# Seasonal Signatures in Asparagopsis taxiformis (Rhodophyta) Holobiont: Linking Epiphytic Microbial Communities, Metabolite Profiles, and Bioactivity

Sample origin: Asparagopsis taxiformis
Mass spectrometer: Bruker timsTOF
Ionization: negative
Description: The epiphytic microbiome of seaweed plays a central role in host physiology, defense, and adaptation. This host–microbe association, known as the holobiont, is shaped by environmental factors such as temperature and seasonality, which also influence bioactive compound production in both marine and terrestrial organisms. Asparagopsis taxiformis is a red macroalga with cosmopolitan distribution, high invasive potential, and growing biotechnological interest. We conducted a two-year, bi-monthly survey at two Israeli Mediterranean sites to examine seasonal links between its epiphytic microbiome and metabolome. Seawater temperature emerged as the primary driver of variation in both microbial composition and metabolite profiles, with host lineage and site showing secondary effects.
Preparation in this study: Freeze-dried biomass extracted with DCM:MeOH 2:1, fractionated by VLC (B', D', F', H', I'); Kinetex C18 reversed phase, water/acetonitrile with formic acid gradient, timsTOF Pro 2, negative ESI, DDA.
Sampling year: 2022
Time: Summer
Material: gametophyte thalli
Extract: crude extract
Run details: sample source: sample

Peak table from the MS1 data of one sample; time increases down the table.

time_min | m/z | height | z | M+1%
0.57 | 236.9087 | 1.3e4 | - | -
0.57 | 238.9066 | 1.3e4 | - | -
0.57 | 301.0274 | 9.6e3 | 1 | 30
0.57 | 198.8402 | 8.6e3 | - | -
0.57 | 299.0072 | 8.1e3 | - | -
0.57 | 178.9787 | 8.0e3 | - | -
0.57 | 364.9409 | 7.7e3 | 1 | 34
0.57 | 192.9590 | 6.4e3 | - | -
0.57 | 362.9428 | 6.0e3 | - | -
0.57 | 321.0690 | 5.7e3 | - | -
0.57 | 180.9183 | 4.2e3 | - | -
0.61 | 187.0102 | 3.2e4 | 1 | 17
0.61 | 159.0152 | 2.4e4 | 1 | 17
0.61 | 157.0360 | 1.7e4 | 1 | 19
0.61 | 143.0203 | 1.6e4 | 1 | 15
0.61 | 329.0222 | 6.3e3 | 1 | 37
0.61 | 317.0051 | 5.9e3 | - | -
0.61 | 344.9999 | 4.7e3 | - | -
0.61 | 202.8363 | 4.2e3 | - | -
0.64 | 217.0035 | 1.5e5 | 1 | 7
0.64 | 174.9928 | 2.3e4 | - | -
0.64 | 202.9878 | 1.7e4 | - | -
0.64 | 302.7893 | 7.5e3 | - | -
0.64 | 173.0136 | 5.8e3 | - | -
0.64 | 374.9929 | 3.7e3 | - | -
0.67 | 220.9963 | 4.1e3 | - | -
0.70 | 178.8445 | 5.5e3 | - | -
0.70 | 180.8422 | 4.4e3 | - | -
0.72 | 380.7147 | 2.0e5 | - | -
0.72 | 230.8114 | 1.5e4 | - | -
0.72 | 228.8136 | 1.4e4 | - | -
0.75 | 236.9369 | 1.5e4 | - | -
0.75 | 238.9339 | 9.2e3 | - | -
0.75 | 215.8493 | 6.9e3 | - | -
0.75 | 217.8473 | 4.4e3 | - | -
0.75 | 213.8511 | 4.1e3 | - | -
0.78 | 109.9334 | 1.5e4 | - | -
0.81 | 168.9467 | 7.2e5 | 1 | 5
0.81 | 172.9409 | 8.1e4 | 1 | 5
0.81 | 111.9304 | 1.1e4 | - | -
0.81 | 140.9518 | 8.6e3 | - | -
0.81 | 263.8356 | 5.5e3 | - | -
0.81 | 142.9489 | 5.4e3 | - | -
0.83 | 214.8941 | 1.1e5 | 1 | 5
0.83 | 212.8963 | 8.7e4 | 1 | 5
0.83 | 261.8383 | 5.5e3 | - | -
0.86 | 126.9051 | 6.0e5 | - | -
0.86 | 309.8238 | 7.6e3 | - | -
0.88 | 256.8458 | 3.5e4 | 1 | 6
0.90 | 258.8437 | 7.1e4 | 1 | 5
0.93 | 188.9056 | 1.2e4 | - | -
1.02 | 438.6501 | 7.9e3 | - | -
1.04 | 276.7998 | 7.3e4 | - | -
1.29 | 226.8306 | 9.5e3 | - | -
1.49 | 162.9120 | 1.7e4 | - | -
1.54 | 160.9149 | 5.0e4 | - | -
1.56 | 158.9178 | 5.0e4 | - | -
1.61 | 122.9412 | 5.2e3 | - | -
2.00 | 172.8432 | 9.6e3 | - | -
2.14 | 252.7521 | 1.0e4 | - | -
2.16 | 148.9464 | 5.9e3 | - | -
2.18 | 162.8412 | 4.0e3 | - | -
2.21 | 160.8432 | 7.4e3 | - | -
2.26 | 146.9493 | 1.8e4 | - | -
2.26 | 326.7257 | 7.2e3 | - | -
2.30 | 250.7540 | 1.0e4 | - | -
2.33 | 174.8412 | 4.6e3 | - | -
2.33 | 158.8452 | 3.8e3 | - | -
2.38 | 328.7236 | 7.9e3 | - | -
2.47 | 330.7212 | 4.1e3 | - | -
3.38 | 141.0171 | 4.2e3 | - | -
3.65 | 196.8730 | 1.2e4 | - | -
3.67 | 194.8759 | 2.4e4 | - | -
3.67 | 192.8790 | 1.8e4 | - | -
3.82 | 222.9151 | 4.1e3 | - | -
4.05 | 372.8232 | 6.0e3 | - | -
4.17 | 242.8205 | 7.0e3 | - | -
4.17 | 118.8905 | 3.9e3 | - | -
4.19 | 238.8260 | 3.4e4 | 1 | 5
4.20 | 236.8285 | 1.9e4 | - | -
4.20 | 114.8956 | 1.0e4 | - | -
4.54 | 282.7758 | 5.0e4 | 1 | 4
4.56 | 280.7781 | 2.0e4 | - | -
4.56 | 286.7708 | 1.7e4 | - | -
4.56 | 116.8933 | 1.3e4 | - | -
4.68 | 304.9320 | 8.0e3 | - | -
4.70 | 400.8684 | 3.8e3 | - | -
4.75 | 286.8119 | 4.9e3 | - | -
4.75 | 284.8147 | 4.9e3 | - | -
4.75 | 179.0352 | 4.2e3 | - | -
4.95 | 452.6299 | 8.3e3 | - | -
4.95 | 450.6326 | 5.4e3 | - | -
4.97 | 454.6280 | 5.7e3 | - | -
4.99 | 146.9493 | 5.7e4 | 1 | 4
4.99 | 414.7237 | 4.0e4 | 1 | 7
4.99 | 412.7260 | 3.6e4 | 1 | 8
4.99 | 430.8287 | 3.3e4 | 1 | 10
4.99 | 410.7279 | 1.1e4 | - | -
5.01 | 250.7539 | 8.8e3 | - | -
5.01 | 252.7518 | 7.7e3 | - | -
